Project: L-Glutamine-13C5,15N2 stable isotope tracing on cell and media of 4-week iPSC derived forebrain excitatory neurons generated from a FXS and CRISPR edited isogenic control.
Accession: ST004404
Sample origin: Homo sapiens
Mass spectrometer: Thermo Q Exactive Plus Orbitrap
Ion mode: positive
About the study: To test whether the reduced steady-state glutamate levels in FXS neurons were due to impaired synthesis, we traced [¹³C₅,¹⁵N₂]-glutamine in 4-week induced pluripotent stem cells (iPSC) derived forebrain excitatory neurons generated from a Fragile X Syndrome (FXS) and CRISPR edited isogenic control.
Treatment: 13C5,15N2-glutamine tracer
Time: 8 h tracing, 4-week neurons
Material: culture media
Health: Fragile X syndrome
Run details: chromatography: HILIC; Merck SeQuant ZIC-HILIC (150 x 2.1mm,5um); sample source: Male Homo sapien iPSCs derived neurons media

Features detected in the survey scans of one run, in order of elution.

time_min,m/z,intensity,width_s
5.25,130.123,1.4e5,116
5.29,533.124,5.3e5,4
5.29,99.091,3.8e5,10
5.29,740.284,2.5e5,10
5.29,174.097,1.5e5,11
5.32,157.080,2.0e5,11
5.32,720.295,1.9e5,11
5.34,167.093,1.8e5,24
5.37,93.045,3.8e5,11
5.37,141.139,2.9e5,46
5.37,134.071,2.5e5,10
5.37,114.111,2.3e5,18
5.39,95.061,1.0e6,21
5.39,76.076,8.8e5,17
5.39,206.130,5.2e5,8
5.39,314.175,3.6e5,8
5.39,138.066,3.4e5,64
5.39,125.108,2.5e5,94
5.41,111.075,4.9e5,18
5.44,79.022,9.6e5,133
5.44,286.159,6.3e5,30
5.44,174.149,4.5e5,11
5.44,239.054,3.9e5,14
5.46,477.233,7.3e5,24
5.46,312.195,5.9e5,23
5.46,80.050,3.5e5,25
5.46,79.477,3.3e5,17
5.48,481.196,6.1e5,16
5.48,372.196,4.0e5,25
5.48,212.100,3.1e5,17
5.48,84.045,2.8e5,79
5.51,187.126,5.2e5,40
5.51,85.029,4.0e5,20
5.53,955.401,7.0e5,20
5.53,119.300,5.3e5,18
5.53,284.172,4.0e5,16
5.53,256.132,3.9e5,20
5.53,70.065,2.7e5,8
5.55,297.159,7.8e5,34
5.55,79.478,5.3e5,11
5.55,81.976,2.4e5,13
5.58,239.038,4.6e5,13
5.58,326.174,3.8e5,25
5.58,132.121,3.1e5,38
5.58,149.071,2.5e5,11
5.60,92.111,8.9e5,18
5.60,242.098,5.7e5,21
5.60,239.057,5.3e5,7
5.60,377.217,3.0e5,24
5.60,155.118,2.9e5,41
5.65,87.094,7.7e5,7
5.65,221.095,5.6e5,21
5.65,394.171,2.4e5,13
5.67,115.123,1.0e6,45
5.67,726.288,2.3e5,7
5.67,186.124,1.9e5,11
5.67,81.920,1.8e5,10
5.69,607.739,3.3e5,8
5.69,267.064,3.2e5,11
5.69,153.102,2.5e5,31
5.69,727.287,2.2e5,6
5.72,342.169,5.0e5,41
5.72,280.139,4.1e5,11
5.72,134.035,2.9e5,14
5.72,144.102,2.3e5,97
5.72,132.081,1.7e5,7
5.72,128.090,1.5e5,30
5.74,248.149,4.9e5,16
5.74,102.055,4.6e5,17
5.74,146.060,3.2e5,16
5.74,87.027,2.4e5,11
5.74,109.064,2.3e5,14
5.74,369.217,1.8e5,10
5.74,91.030,1.6e5,126
5.77,327.206,9.8e5,16
5.77,138.049,7.3e5,14
5.77,753.256,3.8e5,38
5.77,409.211,2.9e5,13
5.77,118.065,2.9e5,27
5.77,144.081,1.6e5,14
5.77,228.196,1.5e5,72
5.77,368.425,1.4e5,31
5.77,531.123,1.3e5,9
5.77,155.069,1.1e5,7
5.77,108.069,1.0e5,30
5.79,164.092,7.6e5,14
5.79,759.267,6.3e5,7
5.79,710.275,3.7e5,9
5.79,720.295,3.6e5,10
5.79,159.092,2.3e5,16
5.79,255.101,1.2e5,16
5.79,360.180,1.0e5,10
5.79,105.074,9.6e4,47
5.79,154.072,9.6e4,9
5.79,168.069,6.8e4,9
5.81,302.114,7.1e5,16
5.81,521.170,3.9e5,10
5.81,354.079,2.0e5,20
5.81,781.249,1.9e5,6
5.81,610.184,1.6e5,49
